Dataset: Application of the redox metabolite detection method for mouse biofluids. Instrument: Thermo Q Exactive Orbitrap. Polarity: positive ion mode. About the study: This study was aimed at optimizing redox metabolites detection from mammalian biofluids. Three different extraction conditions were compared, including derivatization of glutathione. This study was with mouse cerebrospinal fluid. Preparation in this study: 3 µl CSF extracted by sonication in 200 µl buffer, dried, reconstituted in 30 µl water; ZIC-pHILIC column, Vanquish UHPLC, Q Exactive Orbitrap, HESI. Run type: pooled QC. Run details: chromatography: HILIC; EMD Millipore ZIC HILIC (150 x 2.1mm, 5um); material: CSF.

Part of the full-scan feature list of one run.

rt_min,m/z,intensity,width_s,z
5.42,305.171,2.4e4,36,-
5.42,293.174,2.2e4,50,-
5.42,600.467,2.1e4,14,-
5.42,180.102,2.1e4,26,-
5.42,230.175,2.1e4,12,-
5.45,277.237,2.2e4,20,-
5.45,88.112,2.0e4,9,-
5.47,140.107,2.5e4,32,-
5.47,685.615,2.1e4,38,-
5.47,296.206,1.9e4,12,-
5.50,410.969,3.7e4,29,-
5.50,139.075,2.8e4,115,-
5.50,91.054,2.4e4,38,-
5.50,172.141,2.3e4,35,-
5.50,352.305,2.1e4,9,-
5.50,629.553,2.1e4,17,-
5.50,708.512,2.0e4,11,-
5.52,436.304,2.5e4,15,-
5.52,107.967,2.4e4,23,-
5.52,118.065,2.1e4,11,-
5.52,461.273,2.1e4,14,-
5.52,126.055,1.9e4,14,-
5.55,135.080,2.8e4,104,-
5.55,252.188,2.0e4,15,-
5.58,173.154,2.7e4,33,-
5.58,738.658,2.0e4,32,-
5.58,229.086,2.0e4,9,-
5.60,153.127,1.8e4,20,-
5.63,124.039,2.8e4,36,-
5.65,120.044,2.4e4,11,-
5.65,319.284,2.3e4,12,-
5.65,901.802,2.0e4,21,-
5.65,126.066,2.0e4,12,-
5.65,278.248,2.0e4,9,-
5.68,235.154,2.5e4,95,-
5.68,355.284,2.2e4,38,-
5.68,164.107,2.1e4,12,-
5.68,834.753,2.1e4,18,-
5.68,168.150,2.0e4,11,-
5.70,768.705,2.2e4,14,-
5.70,222.112,1.8e4,9,-
5.73,143.107,3.5e4,167,-
5.73,220.177,2.9e4,98,-
5.73,875.786,2.5e4,20,-
5.73,274.910,2.3e4,35,-
5.73,416.214,2.2e4,26,-
5.73,425.364,1.8e4,18,-
5.73,157.122,1.5e4,12,-
5.75,261.121,3.4e4,38,-
5.75,304.205,2.8e4,14,-
5.75,448.350,2.4e4,8,-
5.75,344.892,2.2e4,12,-
5.75,193.159,2.2e4,14,-
5.75,220.199,1.9e4,14,-
5.75,469.392,1.7e4,11,-
5.78,234.149,2.3e4,38,-
5.78,150.128,1.9e4,20,-
5.80,76.076,2.9e4,9,-
5.80,191.128,2.8e4,95,-
5.80,178.131,2.5e4,6,-
5.80,180.159,2.4e4,15,-
5.80,682.596,2.2e4,23,-
5.80,340.268,2.1e4,17,-
5.80,376.305,1.9e4,12,-
5.83,249.206,2.8e4,36,-
5.83,370.431,2.4e4,69,-
5.83,195.138,2.2e4,36,-
5.83,270.279,2.2e4,27,-
5.85,162.076,2.8e4,122,-
5.85,140.082,2.3e4,60,-
5.85,616.477,2.2e4,17,-
5.85,196.126,2.2e4,21,-
5.85,441.946,2.1e4,21,-
5.85,267.171,2.0e4,9,-
5.88,118.065,2.5e4,39,-
5.88,185.154,2.2e4,30,-
5.88,141.066,1.9e4,9,-
5.88,284.294,1.8e4,14,-
5.88,154.123,1.7e4,32,-
5.90,138.091,3.3e4,27,-
5.90,200.201,3.1e4,103,-
5.90,269.088,3.0e4,20,-
5.90,228.207,2.9e4,36,-
5.90,156.102,2.9e4,30,-
5.90,143.118,2.8e4,41,-
5.90,109.101,2.5e4,35,-
5.90,127.112,2.4e4,53,-
5.90,362.210,2.4e4,9,-
5.93,122.060,2.6e4,148,-
5.93,106.086,2.4e4,17,-
5.95,144.066,2.5e4,32,-
5.95,126.091,2.4e4,32,-
5.95,140.107,2.4e4,36,-
5.95,74.113,1.6e4,33,-
5.98,185.117,3.9e4,193,-
5.98,291.069,2.4e4,15,-
5.98,658.508,2.1e4,11,-
5.98,626.534,2.1e4,9,-
5.98,278.247,2.0e4,14,-
6.00,92.110,2.7e4,14,-
6.00,127.075,2.7e4,23,-
6.00,139.087,2.5e4,26,-
6.03,187.133,2.1e4,14,-
6.03,388.342,2.1e4,9,-
6.03,153.127,2.0e4,15,-
6.05,142.086,2.8e4,166,-
6.05,128.071,2.6e4,69,-
6.05,464.144,2.2e4,12,-
6.05,181.122,2.2e4,17,-
6.05,164.136,1.9e4,18,-
6.05,540.446,1.7e4,11,-
6.08,164.092,3.4e4,15,-
6.08,864.797,2.4e4,11,-
6.08,294.122,2.1e4,9,-
6.08,550.217,1.8e4,9,-
6.10,188.071,3.7e4,20,-
6.10,300.201,2.5e4,17,-
6.10,261.121,2.5e4,24,-
6.10,304.205,2.1e4,15,-
6.10,229.199,1.7e4,17,-
6.13,125.096,3.1e4,143,-
6.13,448.349,2.6e4,20,-
6.13,796.735,2.2e4,26,-
6.13,277.179,2.2e4,17,-
6.13,172.060,2.0e4,20,-
6.15,241.059,2.2e4,26,-
6.15,133.032,2.1e4,8,-
6.15,224.185,2.0e4,21,-
6.15,682.596,1.8e4,21,-
6.18,293.195,2.4e4,17,-
6.18,203.143,2.3e4,30,-
6.18,136.076,1.8e4,15,-
6.20,760.218,3.0e4,119,-
6.20,221.138,2.7e4,81,-
6.20,102.055,2.5e4,41,-
6.23,362.211,3.9e4,193,-
6.23,293.174,2.5e4,18,-
6.23,131.085,2.0e4,29,-
6.23,153.139,1.9e4,21,-
6.25,654.565,2.7e4,53,-
6.25,262.165,2.6e4,18,-
6.25,832.239,2.5e4,54,-
6.25,120.089,2.1e4,30,-
6.25,193.122,1.7e4,12,-
6.28,226.097,3.1e4,125,-
6.28,99.055,2.2e4,29,-
6.28,167.081,2.1e4,39,-
6.30,400.887,2.4e4,21,-
6.30,242.284,2.4e4,47,-
6.30,143.154,2.2e4,17,-
6.30,376.059,1.8e4,27,-
6.33,510.311,2.5e4,42,-
6.33,372.318,2.4e4,18,-
6.33,157.086,2.2e4,15,-
6.33,439.381,2.2e4,8,-
6.33,209.165,2.1e4,15,-
6.33,574.494,2.1e4,29,-
6.35,236.998,2.9e4,29,-
6.35,236.113,2.7e4,48,-
6.35,126.091,2.5e4,29,-
6.35,238.180,2.0e4,18,-
6.35,344.891,1.8e4,18,-
6.35,220.133,1.7e4,14,-
6.38,879.816,2.5e4,15,-
6.38,180.159,2.3e4,41,-
6.38,852.798,2.3e4,12,-
6.38,464.143,1.9e4,15,-
6.40,249.206,2.0e4,41,-
6.43,138.055,3.3e4,107,-
6.43,123.080,2.8e4,154,-
6.43,111.117,2.5e4,18,-
6.43,294.263,2.2e4,66,-
6.46,153.127,2.5e4,9,-
6.46,195.138,2.3e4,77,-
6.48,159.076,2.8e4,20,-
6.48,87.044,2.0e4,32,-
6.48,120.044,1.7e4,9,-
6.48,96.044,1.7e4,8,-
6.48,136.076,1.7e4,15,-
6.51,288.253,2.3e4,12,-
6.51,193.122,2.2e4,21,-
6.51,275.164,1.7e4,11,-
6.53,208.191,3.3e4,121,-
6.53,115.075,2.6e4,216,-
6.53,400.350,2.0e4,11,-
6.56,317.149,2.8e4,131,-
6.56,527.434,2.7e4,35,-
6.56,444.404,2.5e4,53,-
6.56,181.122,2.4e4,63,-
6.56,411.179,2.3e4,15,-
6.56,346.310,2.1e4,27,-
6.56,126.055,2.1e4,17,-
6.56,356.221,2.0e4,9,-
6.56,194.154,2.0e4,20,-
6.56,185.092,1.8e4,15,-
6.58,141.066,2.8e4,18,-
6.58,224.185,2.4e4,27,-
6.58,103.956,2.3e4,15,-
6.58,136.112,2.3e4,12,-
6.58,191.111,1.9e4,20,-
6.58,244.093,1.9e4,12,-
6.61,836.766,2.0e4,12,-
6.63,262.165,2.8e4,14,-
6.63,185.154,2.0e4,39,-
6.63,478.388,1.9e4,12,-
6.63,88.022,1.8e4,18,-
6.63,186.112,1.8e4,15,-
6.66,196.980,3.9e4,66,-
6.66,217.107,3.1e4,72,-
6.66,168.150,2.9e4,54,-
6.66,230.175,2.3e4,63,-
6.66,417.376,2.2e4,47,-
6.68,140.107,2.3e4,44,-
6.71,334.338,2.6e4,107,-
6.71,189.149,2.4e4,26,-
6.71,131.086,2.3e4,24,-
6.71,400.887,2.3e4,14,-
6.71,152.118,2.2e4,23,-
6.73,279.180,2.5e4,167,-
6.73,874.782,2.1e4,17,-
6.73,658.508,1.9e4,30,-
6.76,355.284,3.6e4,35,-
6.76,261.121,3.5e4,42,-
6.76,229.154,3.0e4,18,-
6.76,319.284,2.7e4,62,-
6.76,444.308,2.7e4,66,-
6.76,293.174,2.6e4,47,-
6.76,144.066,2.4e4,60,-
6.76,426.209,2.4e4,56,-
6.76,189.123,2.0e4,12,-
6.76,436.304,2.0e4,50,-
6.76,384.252,1.9e4,15,-
6.76,262.143,1.4e4,17,-
6.78,238.180,2.9e4,27,-
6.78,74.060,2.9e4,140,-
6.78,178.131,2.3e4,78,-
6.78,127.123,2.2e4,15,-
6.78,180.102,2.0e4,33,-
6.78,236.998,1.9e4,32,-
6.78,201.160,1.9e4,11,-
6.81,143.118,3.4e4,44,-
6.81,337.143,2.2e4,15,-
6.81,111.055,2.0e4,8,-
6.81,74.079,1.8e4,23,-
6.81,663.453,1.7e4,12,-
6.83,274.910,3.3e4,80,-
6.83,382.877,1.9e4,14,-
6.86,249.206,2.4e4,12,-
6.86,313.176,1.8e4,11,-
6.88,200.201,2.8e4,110,-
6.88,448.349,2.7e4,118,-
6.88,229.199,2.7e4,38,-
6.88,464.143,2.5e4,21,-
6.88,410.186,2.3e4,39,-
6.88,144.102,1.9e4,14,-
6.91,183.102,3.5e4,298,-
6.91,214.191,3.3e4,81,-
6.91,340.267,3.1e4,45,-
6.91,266.914,3.0e4,75,-
6.91,294.122,2.4e4,56,-
6.91,79.021,2.2e4,59,-
6.91,164.107,2.0e4,17,-
6.91,284.206,2.0e4,24,-
6.91,164.136,2.0e4,23,-
6.91,294.263,1.7e4,11,-
6.93,440.943,4.0e4,33,-
6.93,752.513,2.9e4,41,-
6.93,173.119,2.3e4,32,-
6.93,256.175,2.3e4,21,-
6.93,284.294,1.9e4,50,-
6.96,275.164,2.4e4,35,-
6.96,150.091,2.2e4,11,-
6.96,222.112,2.2e4,54,-
6.98,167.081,2.1e4,15,-
6.98,250.891,2.0e4,18,-
6.98,88.022,2.0e4,15,-
6.98,234.134,2.0e4,14,-
6.98,832.238,2.0e4,9,-
7.01,129.102,2.2e4,15,-
7.03,226.097,2.9e4,75,-
7.03,159.100,2.1e4,17,-
7.03,191.111,1.7e4,11,-
7.06,99.055,3.0e4,77,-
7.06,360.977,2.8e4,53,-
7.06,293.196,2.8e4,101,-
7.06,196.126,2.5e4,56,-
7.06,111.055,2.3e4,29,-
7.06,126.055,2.3e4,24,-
7.06,304.205,2.2e4,27,-
7.06,212.164,2.2e4,39,-
7.06,156.102,2.1e4,51,-
7.06,157.086,2.1e4,18,-
7.06,376.059,2.0e4,11,-
7.06,388.342,1.8e4,8,-
7.06,254.994,1.7e4,9,-
7.08,170.093,3.6e4,23,-
7.08,162.076,2.8e4,39,-
7.08,153.102,2.4e4,29,-
7.08,234.149,2.4e4,30,-
7.08,241.059,2.4e4,50,-
7.08,126.128,1.7e4,17,-
7.11,344.892,2.7e4,50,-
7.11,850.783,1.8e4,11,-
7.11,213.185,1.5e4,11,-
7.13,277.237,2.4e4,30,-
7.13,191.128,2.3e4,15,-
7.13,157.122,2.1e4,32,-
7.13,103.956,1.9e4,29,-
7.16,118.065,2.8e4,65,-
7.16,127.112,2.7e4,44,-
7.18,198.112,3.5e4,106,-
7.18,322.258,3.2e4,115,-
7.18,382.877,2.3e4,26,-
7.18,238.180,2.1e4,24,-
7.18,316.188,2.0e4,14,-
7.18,88.112,1.9e4,11,-
7.21,193.159,3.5e4,91,-
7.21,120.089,2.4e4,127,-
7.21,426.209,2.4e4,18,-
7.21,148.060,2.2e4,23,-
7.21,124.041,2.0e4,17,-
7.21,102.055,1.9e4,26,-
7.21,400.350,1.8e4,9,-
7.21,370.431,1.6e4,14,-
7.23,230.027,4.0e4,33,-
7.23,464.144,3.3e4,53,-
7.23,177.112,2.6e4,115,-
7.23,140.082,2.3e4,17,-
7.23,153.127,2.2e4,24,-
7.23,156.150,2.0e4,9,-
7.26,190.035,3.2e4,21,-
7.26,156.102,2.4e4,65,-
7.26,832.239,2.3e4,42,-
7.28,478.388,1.9e4,15,-
7.31,270.217,3.7e4,51,-
7.31,445.119,2.8e4,100,-
7.31,352.305,2.1e4,9,-
7.33,304.899,3.3e4,128,-
7.33,414.006,2.8e4,8,-
7.33,158.190,2.6e4,59,-
7.33,172.141,2.6e4,170,-
7.33,294.263,2.2e4,36,-
7.33,227.200,2.1e4,14,-
7.33,224.185,1.9e4,23,-
7.36,177.055,4.0e4,326,-
7.36,193.122,1.9e4,14,-
7.41,225.071,4.0e4,29,-
7.41,357.282,3.9e4,318,-
7.41,208.045,2.5e4,26,-
7.41,197.154,2.4e4,29,-
7.44,75.076,3.2e4,8,-
7.44,121.081,2.2e4,12,-
7.44,278.247,2.1e4,38,-
7.44,249.206,2.0e4,11,-
7.44,141.102,2.0e4,30,-
7.44,288.253,1.9e4,32,-
7.46,178.131,2.5e4,42,-
7.46,180.159,2.3e4,51,-
7.46,139.087,2.2e4,17,-
7.46,196.126,2.2e4,21,-
7.46,247.092,2.1e4,8,-
7.46,197.117,2.1e4,12,-
7.46,166.064,1.9e4,14,-
7.49,131.086,2.5e4,26,-
7.49,165.055,2.1e4,14,-
7.49,258.242,1.8e4,12,-
7.49,87.044,1.7e4,15,-
7.51,136.076,3.1e4,38,-
7.51,760.218,3.1e4,51,-
7.51,136.950,2.9e4,60,-
7.51,144.066,2.3e4,26,-
7.51,120.972,1.9e4,15,-
7.51,626.534,1.6e4,9,-
7.54,174.085,4.0e4,18,-
7.54,74.060,2.9e4,164,-
7.54,122.060,2.7e4,17,-
7.54,168.150,2.3e4,24,-
7.54,400.887,2.3e4,50,-
7.54,185.154,2.2e4,42,-
7.54,255.009,2.2e4,14,-
7.54,180.102,2.0e4,21,-
7.54,236.998,1.9e4,9,-
7.56,557.246,2.5e4,54,-
7.56,212.149,2.3e4,14,-
7.56,444.308,2.0e4,6,-
7.56,252.188,2.0e4,15,-
7.56,388.342,2.0e4,18,-
7.56,201.160,1.8e4,14,-
7.59,277.237,3.2e4,17,-
7.59,140.126,2.8e4,24,-
7.59,262.165,2.3e4,29,-
7.59,417.376,2.0e4,20,-
7.59,250.051,1.9e4,15,-
7.59,164.128,1.9e4,11,-
7.61,162.929,3.2e4,62,-
7.61,126.091,2.9e4,60,-
7.61,154.086,2.7e4,130,-
7.61,153.102,2.2e4,14,-
7.61,316.188,2.1e4,15,-
7.61,136.112,2.0e4,26,-
